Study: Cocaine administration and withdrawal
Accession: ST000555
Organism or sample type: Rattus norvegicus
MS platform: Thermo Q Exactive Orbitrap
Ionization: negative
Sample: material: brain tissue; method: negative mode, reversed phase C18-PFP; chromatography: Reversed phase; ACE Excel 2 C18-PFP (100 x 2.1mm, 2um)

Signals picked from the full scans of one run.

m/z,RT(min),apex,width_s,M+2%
952.2,2.87,6.8e3,5,-
996.2,2.87,6.7e3,2,-
278.2,2.87,6.6e3,3,-
983.8,2.87,6.6e3,4,-
497.1,2.87,6.4e3,4,-
240.2,2.87,6.3e3,4,-
712.1,2.87,6.2e3,2,-
336.1,2.88,5.1e4,2,-
619.3,2.88,3.8e4,2,-
330.2,2.88,3.3e4,2,-
622.2,2.88,2.8e4,2,-
859.1,2.88,1.4e4,3,-
974.4,2.88,1.2e4,2,-
637.9,2.88,1.1e4,4,-
329.4,2.88,1.1e4,2,-
318.2,2.88,1.1e4,4,-
863.1,2.88,1.1e4,2,-
862.1,2.88,9.6e3,3,-
715.9,2.88,9.0e3,4,-
850.1,2.88,8.6e3,5,-
574.0,2.88,8.4e3,3,-
453.2,2.88,7.6e3,2,-
454.4,2.88,7.5e3,3,-
830.6,2.88,7.1e3,3,-
286.2,2.88,6.1e3,4,-
823.0,2.89,5.1e4,2,23
319.1,2.89,3.9e4,2,22
691.9,2.89,3.9e4,2,-
474.3,2.89,3.1e4,2,-
183.1,2.89,2.5e4,3,-
841.0,2.89,2.5e4,3,-
843.0,2.89,2.5e4,2,-
518.0,2.89,1.9e4,2,-
748.3,2.89,1.7e4,3,-
662.0,2.89,1.5e4,2,-
964.2,2.89,1.4e4,2,-
519.0,2.89,1.2e4,2,-
639.4,2.89,1.2e4,4,-
637.1,2.89,1.1e4,2,-
857.0,2.89,1.0e4,3,-
750.8,2.89,9.9e3,3,-
915.1,2.89,9.9e3,3,-
893.9,2.89,9.4e3,2,-
435.2,2.89,9.0e3,2,-
573.0,2.89,8.6e3,2,-
625.1,2.89,8.3e3,2,-
284.2,2.89,7.1e3,4,-
959.6,2.89,7.0e3,3,-
922.2,2.89,6.8e3,6,-
827.2,2.89,6.2e3,5,-
512.2,2.89,6.2e3,2,-
593.1,2.89,6.2e3,5,-
468.4,2.89,6.1e3,4,-
328.2,2.89,2.9e4,2,-
509.3,2.89,2.3e4,2,-
694.0,2.89,2.1e4,2,-
510.4,2.89,1.9e4,2,-
839.0,2.89,1.8e4,3,-
517.5,2.89,1.7e4,2,-
640.1,2.89,1.6e4,4,-
641.0,2.89,1.4e4,3,-
748.8,2.89,1.3e4,2,-
659.9,2.89,1.2e4,3,-
258.2,2.89,1.1e4,2,-
907.6,2.89,1.1e4,2,-
636.2,2.89,8.9e3,2,-
973.7,2.89,8.2e3,2,-
892.1,2.89,7.8e3,4,-
927.9,2.89,7.4e3,5,-
547.3,2.89,7.2e3,3,-
342.2,2.89,7.1e3,4,-
378.2,2.89,6.9e3,4,-
734.9,2.89,6.9e3,4,-
178.2,2.89,6.9e3,2,-
542.5,2.89,6.7e3,3,-
855.2,2.89,6.3e3,4,-
847.8,2.89,6.2e3,2,-
635.1,2.89,6.2e3,4,-
939.8,2.89,6.1e3,8,-
578.1,2.89,6.0e3,2,-
438.2,2.90,1.6e4,3,-
540.1,2.90,1.6e4,3,-
642.3,2.90,1.1e4,2,-
562.2,2.90,1.1e4,4,-
943.9,2.90,1.0e4,4,-
558.6,2.90,9.9e3,2,-
942.9,2.90,9.9e3,4,-
437.1,2.90,9.8e3,3,-
439.1,2.90,9.7e3,3,-
691.3,2.90,9.2e3,4,-
779.4,2.90,8.8e3,5,-
575.9,2.90,7.8e3,2,-
413.3,2.90,7.6e3,4,-
281.2,2.90,7.1e3,8,-
372.2,2.90,7.1e3,6,-
960.3,2.90,7.0e3,2,-
801.2,2.90,6.7e3,6,-
664.3,2.90,6.7e3,4,-
786.1,2.90,6.4e3,3,-
559.6,2.90,6.3e3,3,-
736.1,2.91,4.2e4,3,-
583.1,2.91,1.8e4,2,-
581.1,2.91,1.8e4,2,-
831.8,2.91,1.4e4,3,-
738.8,2.91,1.2e4,4,-
756.5,2.91,9.2e3,3,-
663.0,2.91,9.1e3,2,-
965.9,2.91,8.5e3,3,-
467.2,2.91,7.4e3,6,-
235.2,2.91,6.5e3,3,-
804.0,2.91,6.3e3,2,-
835.0,2.91,6.1e3,2,-
587.1,2.91,6.1e3,2,-
805.0,2.91,6.1e3,4,-
806.0,2.91,6.0e3,2,-
898.0,2.91,5.0e4,3,-
585.2,2.91,1.1e4,4,-
241.2,2.91,6.5e3,2,-
797.0,2.91,6.1e3,1,-
537.1,2.92,4.7e4,2,13
371.1,2.92,3.6e4,3,-
783.2,2.92,2.9e4,3,24
270.1,2.92,2.5e4,5,-
900.1,2.92,2.5e4,2,-
202.1,2.92,1.7e4,4,-
908.8,2.92,9.8e3,3,-
338.2,2.93,2.0e4,2,-
628.1,2.93,1.6e4,3,-
990.9,2.93,1.4e4,2,-
733.9,2.93,1.2e4,2,-
988.8,2.93,1.1e4,2,-
732.1,2.93,1.1e4,5,-
630.2,2.93,7.2e3,2,-
743.2,2.94,4.8e4,4,-
745.2,2.94,4.7e4,4,25
731.2,2.94,7.9e3,3,-
458.0,2.95,8.6e3,4,-
384.1,2.95,8.1e3,4,-
621.3,2.95,6.6e3,2,-
787.8,2.95,6.4e3,1,-
765.0,2.95,9.5e3,3,-
767.0,2.95,9.2e3,3,-
604.0,2.95,8.8e3,4,-
920.6,2.95,7.1e3,2,-
381.9,2.96,1.9e4,4,-
884.5,2.96,9.8e3,2,-
559.4,2.96,8.7e3,2,-
302.2,2.96,6.1e3,2,-
781.2,2.97,7.0e3,2,-
424.3,2.98,9.1e3,2,-
780.0,2.98,6.9e3,4,-
737.9,2.98,2.9e4,3,19
735.3,2.98,1.3e4,3,-
642.4,2.98,1.1e4,2,-
758.2,2.98,1.0e4,2,-
574.1,2.98,8.2e3,3,-
760.2,2.98,8.0e3,3,-
773.0,2.99,3.7e4,2,-
287.1,2.99,1.8e4,2,-
271.2,2.99,1.4e4,2,-
241.1,2.99,1.4e4,5,-
504.2,2.99,9.4e3,3,-
759.3,2.99,8.8e3,3,-
750.2,3.00,4.1e4,4,-
377.3,3.00,2.4e4,2,-
775.2,3.00,2.0e4,2,14
815.9,3.00,1.0e4,2,-
242.2,3.00,9.8e3,3,-
411.1,3.00,7.8e3,2,-
903.7,3.01,2.5e4,2,-
397.2,3.01,1.9e4,3,-
227.1,3.01,1.2e4,2,-
338.3,3.01,1.0e4,2,-
603.0,3.01,1.0e4,2,-
795.1,3.01,7.7e3,3,-
770.4,3.01,7.7e3,6,-
845.9,3.01,6.5e3,4,-
815.3,3.01,6.3e3,5,-
846.9,3.01,2.2e4,3,-
374.3,3.01,2.1e4,3,-
253.2,3.01,1.7e4,2,-
832.2,3.01,8.8e3,2,-
748.0,3.01,8.2e3,3,-
701.0,3.01,8.2e3,1,-
702.0,3.01,6.1e3,4,-
465.2,3.02,4.0e4,2,-
372.1,3.02,1.5e4,2,-
822.0,3.02,7.7e3,2,-
493.2,3.02,6.8e3,2,-
336.2,3.02,6.5e3,2,-
906.9,3.03,8.6e3,3,-
301.2,3.04,6.9e3,4,-
504.2,3.04,6.7e3,2,-
887.7,3.04,6.1e3,3,-
373.1,3.05,1.4e4,4,-
241.1,3.05,1.1e4,2,-
309.1,3.05,1.1e4,2,-
283.1,3.05,2.2e4,2,30
553.1,3.06,3.0e4,2,26
736.8,3.06,2.0e4,2,-
